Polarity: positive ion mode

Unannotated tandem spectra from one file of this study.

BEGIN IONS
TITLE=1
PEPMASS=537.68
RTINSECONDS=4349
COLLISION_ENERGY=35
528.36 30
527.63 31
526.93 100
525.19 67
522.67 21
521.70 30
521.08 30
520.09 32
519.21 16
517.44 12
494.61 43
493.65 18
468.21 10
298.56 13
END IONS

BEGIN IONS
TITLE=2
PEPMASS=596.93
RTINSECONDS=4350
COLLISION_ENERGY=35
588.55 41
587.73 34
584.83 67
584.05 100
581.94 46
581.28 31
580.40 67
579.21 63
578.34 30
552.64 27
537.85 31
524.76 31
523.03 37
459.12 23
END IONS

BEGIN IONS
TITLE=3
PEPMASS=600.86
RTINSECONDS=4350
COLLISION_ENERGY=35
593.12 44
592.30 43
591.37 85
590.07 51
589.01 100
588.21 64
585.31 75
583.35 92
582.52 93
543.60 55
536.51 46
531.75 56
527.93 40
526.40 56
END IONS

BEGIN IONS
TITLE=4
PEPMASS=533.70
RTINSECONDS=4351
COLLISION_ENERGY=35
525.31 11
524.66 20
523.88 18
522.64 13
521.70 27
520.39 11
518.73 10
517.90 20
516.43 100
515.23 22
491.68 11
295.49 12
251.65 18
229.53 11
END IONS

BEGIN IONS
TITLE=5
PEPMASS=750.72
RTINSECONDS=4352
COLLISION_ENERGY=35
732.96 36
666.05 36
665.39 100
661.49 58
622.04 37
565.61 57
485.32 55
475.39 73
468.37 41
467.25 38
440.27 22
422.33 26
354.26 23
353.13 29
END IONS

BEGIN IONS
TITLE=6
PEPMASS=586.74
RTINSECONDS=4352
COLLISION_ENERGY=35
578.85 60
577.78 71
575.05 31
574.42 83
571.43 43
569.46 41
568.33 100
566.77 32
566.11 35
544.01 26
526.44 45
525.51 34
519.27 38
512.61 30
END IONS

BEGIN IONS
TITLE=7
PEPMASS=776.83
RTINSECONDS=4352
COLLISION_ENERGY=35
768.02 57
767.20 33
762.01 61
761.28 63
759.24 100
758.19 71
713.14 28
712.24 17
703.97 40
694.74 18
692.16 19
647.50 20
638.42 17
583.41 16
END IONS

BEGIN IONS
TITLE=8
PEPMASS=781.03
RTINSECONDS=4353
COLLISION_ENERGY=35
771.57 53
769.09 27
766.45 18
765.32 23
763.94 10
763.20 17
762.49 100
736.91 12
736.08 18
660.38 11
652.05 9
587.46 11
586.84 32
563.13 15
END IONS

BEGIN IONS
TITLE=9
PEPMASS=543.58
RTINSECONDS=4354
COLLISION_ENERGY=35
534.56 83
533.48 100
531.39 53
527.53 72
526.56 55
525.43 86
500.29 70
499.20 37
484.76 38
484.09 33
475.52 43
469.24 32
453.89 36
420.62 59
END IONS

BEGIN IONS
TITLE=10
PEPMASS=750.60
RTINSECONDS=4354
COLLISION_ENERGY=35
732.98 31
666.10 26
665.49 100
661.54 57
621.99 30
565.47 53
508.42 25
485.38 60
475.40 77
468.28 37
467.28 43
440.35 23
422.26 22
353.24 28
END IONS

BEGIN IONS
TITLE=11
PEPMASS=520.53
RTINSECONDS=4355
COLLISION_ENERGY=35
508.98 19
508.19 28
502.67 13
500.11 33
476.35 16
475.38 38
450.38 13
449.42 100
448.53 100
435.14 21
385.52 12
384.44 15
371.00 13
331.35 12
END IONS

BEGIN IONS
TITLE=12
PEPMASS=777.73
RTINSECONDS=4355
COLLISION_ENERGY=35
768.30 36
762.19 94
760.14 24
759.33 100
731.67 11
715.93 8
713.18 18
712.33 11
704.30 30
703.32 9
695.31 11
647.86 12
644.49 10
583.60 13
END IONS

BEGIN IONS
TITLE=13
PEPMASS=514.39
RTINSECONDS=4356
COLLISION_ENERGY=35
505.20 8
504.33 4
502.41 14
498.51 6
497.23 100
495.96 8
470.14 5
439.81 4
435.37 11
391.26 22
347.18 15
303.28 19
259.18 9
215.07 22
END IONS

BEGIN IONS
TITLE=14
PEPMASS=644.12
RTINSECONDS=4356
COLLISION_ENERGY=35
634.47 37
632.48 100
631.39 46
628.61 39
627.49 50
626.50 96
625.42 75
624.78 20
584.85 43
583.77 26
564.97 24
558.46 22
506.02 19
475.20 43
END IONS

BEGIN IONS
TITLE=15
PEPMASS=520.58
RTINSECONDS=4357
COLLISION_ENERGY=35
511.22 33
508.99 49
507.98 13
503.43 29
502.16 14
500.18 12
476.47 32
475.50 34
459.69 12
450.43 47
449.52 100
448.52 36
441.01 16
435.26 18
END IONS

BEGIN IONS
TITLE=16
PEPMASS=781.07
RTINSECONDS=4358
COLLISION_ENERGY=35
772.02 33
771.41 66
768.98 21
767.61 24
765.52 62
763.84 39
762.90 49
762.20 33
716.59 30
707.23 43
650.97 36
641.94 24
637.10 24
586.59 100
END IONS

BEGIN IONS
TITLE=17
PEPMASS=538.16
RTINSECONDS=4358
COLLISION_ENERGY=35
528.86 35
527.71 100
526.52 15
525.67 26
522.87 17
522.01 21
520.97 47
519.75 27
494.83 18
494.16 13
492.97 11
475.05 10
299.77 13
298.62 14
END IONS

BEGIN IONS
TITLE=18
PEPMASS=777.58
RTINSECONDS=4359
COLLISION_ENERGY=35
768.15 51
762.10 89
760.19 12
759.26 100
733.36 9
713.60 8
712.84 14
704.07 33
692.12 13
690.33 9
648.17 7
647.34 10
644.45 10
583.54 13
END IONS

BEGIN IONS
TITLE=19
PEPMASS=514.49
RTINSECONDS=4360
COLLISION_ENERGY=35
505.78 16
504.79 18
502.32 13
499.81 9
497.27 100
496.42 17
468.88 8
454.97 8
435.41 11
391.32 21
347.27 17
303.20 26
259.02 11
215.14 25
END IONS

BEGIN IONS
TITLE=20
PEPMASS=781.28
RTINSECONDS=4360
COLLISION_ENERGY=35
772.05 77
771.44 53
768.58 26
766.61 26
765.72 91
763.54 76
762.48 52
761.11 47
737.58 31
718.81 29
716.35 39
707.92 56
641.91 37
586.69 100
END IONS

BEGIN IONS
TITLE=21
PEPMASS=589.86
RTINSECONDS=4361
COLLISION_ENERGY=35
589.47 32
580.89 75
579.73 67
577.54 100
576.34 25
575.39 26
574.38 37
572.37 40
571.19 72
548.39 27
547.22 25
545.60 26
529.94 31
508.72 27
END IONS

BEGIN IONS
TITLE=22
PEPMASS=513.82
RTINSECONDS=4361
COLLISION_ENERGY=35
507.66 14
505.54 16
504.23 35
503.27 23
502.05 100
499.52 25
498.22 26
497.23 29
496.21 57
495.06 28
494.22 14
457.02 25
439.73 38
375.30 29
END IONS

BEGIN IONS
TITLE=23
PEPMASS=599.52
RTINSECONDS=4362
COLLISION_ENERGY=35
589.97 40
588.81 36
587.98 100
587.33 100
584.69 63
582.15 38
581.10 77
557.54 60
556.24 45
555.23 42
553.19 37
541.22 57
538.70 37
517.66 34
END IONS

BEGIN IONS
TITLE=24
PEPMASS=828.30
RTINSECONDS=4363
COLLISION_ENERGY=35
819.42 32
811.30 55
810.52 26
755.52 29
661.58 70
641.36 75
624.45 100
623.64 32
606.43 55
578.44 31
509.36 56
499.46 26
493.39 38
475.44 64
END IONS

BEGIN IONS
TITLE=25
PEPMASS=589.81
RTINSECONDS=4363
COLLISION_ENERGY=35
580.42 36
579.29 38
578.34 51
577.42 47
576.61 34
574.99 42
574.05 82
573.27 100
572.33 66
571.20 58
545.17 40
515.34 32
501.95 32
481.03 32
END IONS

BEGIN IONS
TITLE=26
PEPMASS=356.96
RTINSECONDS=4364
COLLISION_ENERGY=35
356.82 100
353.95 43
351.72 36
347.99 30
346.11 25
344.88 36
339.14 53
338.26 49
330.68 30
328.90 27
315.07 30
312.95 42
300.07 24
283.02 37
END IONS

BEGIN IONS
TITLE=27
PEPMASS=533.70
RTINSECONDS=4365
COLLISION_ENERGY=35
524.79 21
524.05 14
521.91 7
518.95 8
518.10 10
516.40 100
515.28 13
472.02 8
317.55 9
295.55 11
273.54 16
251.69 14
229.38 10
220.98 6
END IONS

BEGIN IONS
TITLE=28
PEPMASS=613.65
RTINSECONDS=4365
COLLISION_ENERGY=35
604.53 100
603.42 54
601.33 59
597.56 68
596.49 82
595.23 61
571.24 39
569.53 35
568.77 37
554.24 50
553.05 38
547.95 77
540.33 37
493.13 55
END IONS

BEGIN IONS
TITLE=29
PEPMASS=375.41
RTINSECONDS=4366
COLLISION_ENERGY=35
375.40 43
365.95 28
358.07 46
357.00 100
351.82 29
349.69 21
348.84 35
347.92 28
347.07 24
332.98 23
331.88 59
330.90 79
316.07 23
300.22 23
END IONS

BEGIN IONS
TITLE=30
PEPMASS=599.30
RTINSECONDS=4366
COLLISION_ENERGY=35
590.27 100
588.96 93
587.25 90
584.54 40
583.84 61
582.35 41
580.47 37
556.07 59
554.52 44
543.17 35
540.68 41
535.65 44
509.90 41
478.69 35
END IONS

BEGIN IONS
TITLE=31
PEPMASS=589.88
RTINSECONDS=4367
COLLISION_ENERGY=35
581.44 32
580.49 81
579.52 40
577.64 100
574.78 28
573.88 49
572.36 56
571.61 48
547.78 18
546.43 23
523.48 26
501.77 28
475.21 21
443.48 21
END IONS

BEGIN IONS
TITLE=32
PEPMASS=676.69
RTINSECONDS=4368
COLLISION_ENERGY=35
667.75 51
667.09 70
665.50 39
664.70 63
662.62 41
661.89 42
659.68 37
658.51 100
657.74 39
656.89 58
632.82 53
631.91 60
617.09 36
377.90 34
END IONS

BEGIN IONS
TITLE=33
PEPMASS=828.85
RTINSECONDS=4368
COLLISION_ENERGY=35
819.77 98
811.30 89
755.48 42
661.57 72
642.50 42
641.48 80
625.56 36
624.57 100
623.89 57
606.40 100
509.27 76
493.36 43
476.39 34
475.40 75
END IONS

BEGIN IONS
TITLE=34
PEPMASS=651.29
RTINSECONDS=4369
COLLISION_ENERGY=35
641.90 81
640.70 55
639.58 72
638.36 41
635.37 83
634.39 85
633.29 76
632.48 100
630.68 36
608.49 60
606.33 44
590.89 33
583.56 31
530.82 32
END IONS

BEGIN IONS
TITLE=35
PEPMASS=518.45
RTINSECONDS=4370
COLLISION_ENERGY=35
508.10 41
506.80 77
505.77 23
503.49 23
501.56 35
500.69 55
499.94 26
475.42 78
474.67 24
447.08 100
446.04 28
382.74 41
331.30 35
322.34 70
END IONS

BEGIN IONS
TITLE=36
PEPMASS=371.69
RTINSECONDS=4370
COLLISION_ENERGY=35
371.95 100
365.91 25
362.78 29
361.88 25
357.10 32
355.21 29
354.03 51
353.13 50
348.88 26
347.86 24
343.10 28
328.05 27
327.28 41
313.24 23
END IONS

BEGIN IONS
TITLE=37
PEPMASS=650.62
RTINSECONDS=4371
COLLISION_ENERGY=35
641.19 100
640.27 69
639.15 35
637.01 32
635.32 36
634.42 37
633.43 65
632.73 78
632.00 84
610.06 40
607.83 44
606.40 86
585.07 28
580.30 35
END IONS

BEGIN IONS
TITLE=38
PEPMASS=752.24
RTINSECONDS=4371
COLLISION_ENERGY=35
733.92 24
667.05 19
666.30 100
662.38 25
623.10 19
566.53 26
486.40 22
485.38 32
476.36 19
475.53 33
469.29 21
468.19 28
467.35 21
354.18 20
END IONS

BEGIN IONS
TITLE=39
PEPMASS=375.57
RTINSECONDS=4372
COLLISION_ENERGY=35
375.53 94
370.19 41
366.39 47
361.44 31
358.12 77
356.99 82
352.76 31
348.10 47
346.95 46
333.12 34
331.91 50
331.04 100
301.97 31
247.00 40
END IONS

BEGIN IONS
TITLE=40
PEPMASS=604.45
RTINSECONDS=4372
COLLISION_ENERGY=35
595.50 78
594.40 43
593.42 100
591.95 29
589.98 30
588.30 27
587.34 42
586.22 46
561.16 20
543.03 72
532.07 28
521.56 42
516.98 27
203.23 19
END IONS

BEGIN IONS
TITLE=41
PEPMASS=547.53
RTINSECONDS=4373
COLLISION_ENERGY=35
538.03 25
535.86 100
534.74 24
530.57 20
529.71 51
528.98 13
504.28 16
480.53 65
474.88 16
468.68 30
432.85 30
402.36 12
201.05 35
172.89 71
END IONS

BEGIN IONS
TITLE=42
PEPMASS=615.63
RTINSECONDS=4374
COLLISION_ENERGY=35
615.99 35
606.62 100
603.70 77
602.71 48
601.52 88
600.47 74
599.22 53
598.41 69
589.56 36
571.47 65
557.18 35
556.10 73
554.75 32
526.40 44
END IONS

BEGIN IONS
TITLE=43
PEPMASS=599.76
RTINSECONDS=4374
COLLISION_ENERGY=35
591.02 34
590.08 67
587.79 41
586.57 34
585.51 22
584.83 47
583.75 32
582.80 88
581.56 100
558.28 34
557.28 46
555.57 82
533.32 42
525.82 23
END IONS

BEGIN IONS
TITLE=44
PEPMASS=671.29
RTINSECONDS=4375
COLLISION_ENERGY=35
662.12 100
660.79 48
659.42 84
658.45 29
656.32 45
655.20 45
654.15 30
653.05 86
651.98 31
627.78 31
626.58 28
608.34 56
597.11 28
540.33 24
END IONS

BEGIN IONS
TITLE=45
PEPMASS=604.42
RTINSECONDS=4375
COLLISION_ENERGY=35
595.54 74
594.73 61
592.23 99
589.67 61
587.06 55
586.22 100
561.08 22
547.40 64
546.29 23
543.93 30
542.94 48
530.78 27
396.18 24
355.46 21
END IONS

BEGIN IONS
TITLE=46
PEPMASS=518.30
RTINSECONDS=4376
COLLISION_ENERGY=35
508.96 24
508.06 27
507.14 42
506.53 23
503.00 22
501.55 23
500.75 21
499.94 40
475.56 31
474.82 25
455.69 18
447.18 100
383.03 22
322.22 27
END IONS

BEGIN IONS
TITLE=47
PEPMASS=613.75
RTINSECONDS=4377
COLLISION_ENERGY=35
604.60 50
603.48 34
601.82 39
597.80 100
596.39 45
595.50 21
593.27 34
568.86 40
560.43 34
557.14 28
554.77 30
546.85 25
527.04 35
501.47 28
END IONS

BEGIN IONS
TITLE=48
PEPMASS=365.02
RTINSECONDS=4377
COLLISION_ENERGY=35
364.85 44
359.32 37
356.01 31
354.32 27
347.15 65
340.02 31
338.05 25
323.08 47
321.87 41
320.98 100
320.00 29
309.04 29
294.84 27
294.10 38
END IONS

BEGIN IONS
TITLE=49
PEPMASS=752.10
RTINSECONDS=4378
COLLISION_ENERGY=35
742.73 18
734.23 40
666.66 100
662.49 24
622.83 21
566.53 29
486.30 24
485.29 30
476.41 23
475.35 28
469.27 18
468.18 29
467.26 21
354.22 20
END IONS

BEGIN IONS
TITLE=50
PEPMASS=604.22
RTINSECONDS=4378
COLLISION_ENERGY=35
595.58 91
593.04 66
592.24 100
590.81 51
589.70 67
588.19 45
587.47 35
586.47 85
559.97 75
542.72 65
540.83 40
531.50 41
518.74 37
448.56 36
END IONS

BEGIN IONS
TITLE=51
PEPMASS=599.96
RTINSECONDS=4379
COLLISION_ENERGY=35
593.75 29
592.46 29
590.70 52
589.71 69
587.74 47
585.36 100
583.35 32
582.19 79
581.20 89
555.23 56
541.00 46
533.45 53
484.07 36
477.35 27
END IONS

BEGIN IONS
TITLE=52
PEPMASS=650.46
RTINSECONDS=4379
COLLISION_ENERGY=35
641.01 79
638.52 45
636.89 56
635.91 42
634.82 100
633.47 90
632.32 66
607.59 37
606.52 60
586.92 45
585.81 45
580.35 53
576.98 50
363.43 38
END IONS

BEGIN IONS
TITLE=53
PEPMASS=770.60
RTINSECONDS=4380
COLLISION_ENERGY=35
761.18 100
758.31 17
757.20 47
756.55 17
755.37 9
754.54 28
753.25 14
752.34 35
750.45 22
725.63 10
708.92 11
706.56 17
705.86 64
697.11 23
END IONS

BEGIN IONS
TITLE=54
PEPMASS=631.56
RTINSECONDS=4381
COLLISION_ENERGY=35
622.87 81
622.18 45
619.51 74
617.85 41
616.05 61
614.27 66
612.78 100
611.56 46
588.91 48
588.07 49
587.11 81
564.80 85
556.35 42
521.32 53
END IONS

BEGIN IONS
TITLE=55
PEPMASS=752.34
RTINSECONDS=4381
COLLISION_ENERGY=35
742.55 19
734.06 56
666.62 100
665.93 28
662.51 28
622.75 25
566.41 26
486.43 25
485.42 34
476.41 21
475.52 33
469.32 22
468.32 29
467.25 30
END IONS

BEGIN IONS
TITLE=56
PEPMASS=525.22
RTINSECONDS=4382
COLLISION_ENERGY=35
517.06 35
516.24 64
515.62 39
513.50 72
512.58 47
509.76 30
507.21 100
506.17 53
481.56 32
480.33 68
468.53 34
450.89 50
243.04 35
221.13 36
END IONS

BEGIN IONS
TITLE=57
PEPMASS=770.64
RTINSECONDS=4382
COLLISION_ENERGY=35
761.34 100
758.82 35
757.72 29
756.91 98
754.62 31
753.15 18
752.35 29
750.33 13
725.53 16
709.45 14
708.35 11
707.39 19
706.14 50
704.45 12
END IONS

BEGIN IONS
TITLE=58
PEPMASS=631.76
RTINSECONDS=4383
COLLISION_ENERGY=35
621.72 29
620.91 26
619.54 31
616.45 36
615.49 29
614.36 63
612.99 44
588.75 27
587.16 100
573.21 36
569.55 46
524.50 23
511.99 20
509.56 20
END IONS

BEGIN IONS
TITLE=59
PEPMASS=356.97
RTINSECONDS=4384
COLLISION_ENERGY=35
356.89 100
354.22 30
351.25 23
348.12 22
346.94 58
345.53 20
339.04 60
338.07 35
328.85 33
312.96 33
299.91 20
298.25 25
292.97 22
286.03 36
END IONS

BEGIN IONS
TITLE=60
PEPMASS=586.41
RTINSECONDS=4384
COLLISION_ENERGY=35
586.21 50
577.97 29
576.97 47
575.27 40
574.23 27
568.55 22
541.14 28
513.28 21
465.36 85
457.37 66
400.07 70
239.16 42
227.09 100
198.93 96
END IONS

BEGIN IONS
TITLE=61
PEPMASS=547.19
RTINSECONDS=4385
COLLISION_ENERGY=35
538.08 38
535.76 98
534.59 19
531.46 14
530.27 30
529.58 44
528.93 24
480.47 100
474.45 21
468.33 25
432.96 25
402.30 13
200.93 35
173.10 59
END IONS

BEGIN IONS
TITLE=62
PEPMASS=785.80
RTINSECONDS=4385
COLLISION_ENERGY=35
776.60 36
775.96 56
773.59 97
771.83 78
770.70 100
769.71 20
768.79 43
767.60 74
765.81 33
740.90 33
726.42 29
723.95 22
722.67 18
720.88 25
END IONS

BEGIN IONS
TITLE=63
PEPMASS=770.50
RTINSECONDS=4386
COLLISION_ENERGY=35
761.61 38
760.91 74
759.00 29
758.26 30
757.23 100
756.58 34
754.45 39
752.65 39
751.82 29
749.97 21
725.60 18
706.18 53
705.44 29
697.15 17
END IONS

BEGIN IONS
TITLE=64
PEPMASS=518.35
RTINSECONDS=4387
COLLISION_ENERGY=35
510.02 36
509.00 90
507.88 29
506.31 41
503.20 29
501.53 46
500.46 34
499.60 43
475.52 49
456.18 28
447.86 23
447.23 100
331.35 25
322.44 47
END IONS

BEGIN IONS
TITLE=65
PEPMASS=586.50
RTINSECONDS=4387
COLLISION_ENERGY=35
577.37 19
569.59 22
568.53 30
522.26 17
513.91 23
474.33 27
466.27 19
465.34 75
460.98 23
457.52 54
399.88 36
239.09 32
227.09 100
199.06 84
END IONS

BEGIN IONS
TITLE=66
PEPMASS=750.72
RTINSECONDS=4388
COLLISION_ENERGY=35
733.02 21
665.71 100
661.51 46
622.06 26
565.58 49
508.60 22
485.36 50
475.46 53
468.27 33
467.28 30
440.32 20
422.29 18
354.24 20
353.20 23
END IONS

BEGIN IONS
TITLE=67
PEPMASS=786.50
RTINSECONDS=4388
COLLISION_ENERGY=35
774.84 48
774.17 57
771.26 92
769.87 61
768.52 53
744.96 77
719.76 51
714.54 54
675.51 100
656.83 44
653.51 71
605.82 62
596.81 61
583.46 48
END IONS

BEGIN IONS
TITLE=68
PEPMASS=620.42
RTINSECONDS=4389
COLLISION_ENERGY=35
620.80 22
611.67 49
603.36 100
602.10 69
600.93 27
577.28 22
576.61 51
575.27 28
560.43 26
558.61 31
554.10 21
551.18 21
546.01 19
533.18 23
END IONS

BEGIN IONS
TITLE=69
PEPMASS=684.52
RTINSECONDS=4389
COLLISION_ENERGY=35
675.69 45
674.78 100
673.15 48
672.44 39
671.79 74
669.55 27
668.80 39
666.99 22
666.20 44
640.95 31
622.23 28
621.27 25
603.27 37
574.01 27
END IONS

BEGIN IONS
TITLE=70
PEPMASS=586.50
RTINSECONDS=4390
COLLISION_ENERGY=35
575.43 17
569.34 25
568.09 36
521.14 23
474.55 18
472.27 25
465.28 66
457.27 39
426.71 18
404.08 18
399.83 24
239.17 37
227.01 100
199.13 63
END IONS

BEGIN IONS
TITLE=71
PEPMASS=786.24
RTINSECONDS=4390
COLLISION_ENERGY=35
776.59 47
774.84 29
773.73 48
772.24 48
771.51 44
770.72 72
769.97 20
769.27 18
767.81 100
766.03 14
714.47 15
713.01 15
710.93 24
701.51 14
END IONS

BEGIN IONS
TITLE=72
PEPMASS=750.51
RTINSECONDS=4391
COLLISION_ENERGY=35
733.02 43
665.51 100
661.51 53
622.02 38
565.54 60
508.50 22
485.33 54
475.41 71
468.30 39
467.19 47
440.29 21
422.29 23
354.23 26
353.16 29
END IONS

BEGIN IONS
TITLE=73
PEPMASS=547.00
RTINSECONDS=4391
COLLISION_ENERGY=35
537.83 17
537.17 15
535.78 100
534.66 24
532.86 13
529.68 48
528.74 23
502.08 15
486.06 18
480.43 50
474.72 15
432.90 23
200.99 27
173.06 35
END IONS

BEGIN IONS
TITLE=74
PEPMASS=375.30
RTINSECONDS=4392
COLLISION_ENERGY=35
369.88 30
365.69 27
364.78 28
358.26 29
357.07 100
351.71 39
348.63 39
346.76 25
331.91 58
330.96 60
315.09 29
303.10 28
301.03 24
246.82 31
END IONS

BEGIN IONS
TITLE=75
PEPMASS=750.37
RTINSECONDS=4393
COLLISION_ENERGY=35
733.10 32
665.47 100
661.40 53
621.97 29
565.48 51
508.44 22
485.32 57
475.33 74
468.34 34
467.28 38
440.26 20
422.28 20
354.21 22
353.17 27
END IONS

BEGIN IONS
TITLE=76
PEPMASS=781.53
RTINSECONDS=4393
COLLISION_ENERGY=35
772.05 60
769.28 96
767.75 24
767.10 42
766.24 55
765.16 32
763.38 100
738.64 19
722.90 20
721.59 19
720.72 23
703.59 23
702.06 20
669.11 24
END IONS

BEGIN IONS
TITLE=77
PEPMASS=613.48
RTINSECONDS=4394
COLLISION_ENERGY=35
604.54 72
603.42 65
601.70 48
600.88 94
598.15 100
596.36 84
595.38 94
569.49 43
559.58 29
557.80 35
547.60 30
540.46 45
539.05 38
534.30 30
END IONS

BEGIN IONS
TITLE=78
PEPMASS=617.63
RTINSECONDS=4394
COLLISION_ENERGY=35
608.84 31
606.42 34
605.78 100
603.97 34
602.76 48
601.97 66
600.42 76
599.20 68
574.49 64
560.51 32
559.52 29
555.93 34
527.99 70
524.54 27
END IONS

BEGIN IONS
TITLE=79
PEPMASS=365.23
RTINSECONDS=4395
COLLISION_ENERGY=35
365.02 100
362.35 60
356.60 43
355.93 56
353.08 52
347.11 78
341.84 47
339.08 39
337.90 41
336.92 43
321.80 99
320.79 92
292.96 39
276.93 38
END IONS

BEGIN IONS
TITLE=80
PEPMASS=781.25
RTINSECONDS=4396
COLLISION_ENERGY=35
771.75 100
769.12 95
767.18 51
766.37 59
765.62 61
763.28 61
762.59 34
695.55 30
673.00 24
666.61 36
637.96 30
581.49 46
381.08 39
268.04 29
END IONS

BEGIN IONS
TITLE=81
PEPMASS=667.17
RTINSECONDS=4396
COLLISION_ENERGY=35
658.03 29
657.02 80
656.23 32
655.15 78
653.67 26
652.17 39
649.63 59
648.60 100
624.41 28
622.58 45
600.85 25
594.54 26
582.85 24
554.55 37
END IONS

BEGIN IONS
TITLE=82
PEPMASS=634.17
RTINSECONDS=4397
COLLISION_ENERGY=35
625.53 36
624.77 47
621.26 70
618.63 20
617.43 19
616.32 100
615.57 67
614.39 30
591.78 23
590.00 31
573.34 47
565.38 29
559.65 22
518.95 23
END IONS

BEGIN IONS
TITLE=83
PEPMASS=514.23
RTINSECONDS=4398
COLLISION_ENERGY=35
506.19 19
505.15 51
504.30 33
502.72 40
501.91 62
500.11 71
499.00 18
497.24 76
496.26 100
471.40 22
470.36 27
449.41 22
439.57 34
303.40 19
END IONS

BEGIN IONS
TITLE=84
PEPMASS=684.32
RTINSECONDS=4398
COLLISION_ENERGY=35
675.67 32
674.63 94
673.37 57
672.38 100
670.11 54
667.44 42
666.09 90
640.32 44
624.39 26
611.29 26
609.70 29
603.11 34
568.09 26
452.57 29
END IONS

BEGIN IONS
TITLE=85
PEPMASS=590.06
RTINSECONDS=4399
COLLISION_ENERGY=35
590.36 67
583.69 37
546.14 24
545.31 40
476.95 28
474.52 26
470.90 22
465.50 39
464.55 100
436.00 23
406.98 40
238.96 24
227.04 88
199.20 59
END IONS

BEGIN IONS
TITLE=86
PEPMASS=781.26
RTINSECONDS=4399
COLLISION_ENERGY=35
771.76 61
769.75 35
768.80 100
767.52 59
766.42 83
765.35 49
764.02 24
763.19 35
637.84 29
587.09 23
513.32 30
399.13 22
381.12 30
268.15 23
END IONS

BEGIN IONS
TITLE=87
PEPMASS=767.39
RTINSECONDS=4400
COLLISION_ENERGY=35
757.48 44
755.86 38
755.09 100
753.31 51
752.38 98
751.44 35
750.54 50
749.26 88
722.88 39
682.17 36
681.38 54
652.69 32
485.35 33
467.14 28
END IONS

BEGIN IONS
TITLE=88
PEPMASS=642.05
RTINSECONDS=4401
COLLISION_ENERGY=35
633.56 28
632.06 72
631.38 57
629.43 97
628.26 43
626.72 33
624.42 47
623.47 100
588.49 26
582.69 35
577.64 29
569.07 94
551.45 41
527.66 27
END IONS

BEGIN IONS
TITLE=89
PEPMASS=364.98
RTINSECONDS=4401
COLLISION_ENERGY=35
364.64 100
359.76 35
355.85 49
347.14 54
346.34 66
341.07 34
336.98 36
321.77 67
320.92 95
320.06 46
319.33 36
293.86 34
277.83 43
276.80 33
END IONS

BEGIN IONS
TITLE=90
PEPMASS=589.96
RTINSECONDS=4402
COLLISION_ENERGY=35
588.40 29
578.33 51
572.29 27
545.90 63
520.86 63
474.48 33
470.34 34
465.41 39
464.56 100
427.03 22
407.02 57
239.22 23
226.99 78
199.01 54
END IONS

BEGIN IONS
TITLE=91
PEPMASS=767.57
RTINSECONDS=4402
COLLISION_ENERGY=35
758.00 23
756.30 17
755.34 100
754.67 14
752.79 20
752.03 37
750.81 21
749.59 36
747.18 14
693.59 14
653.00 29
645.35 15
605.32 16
596.44 19
END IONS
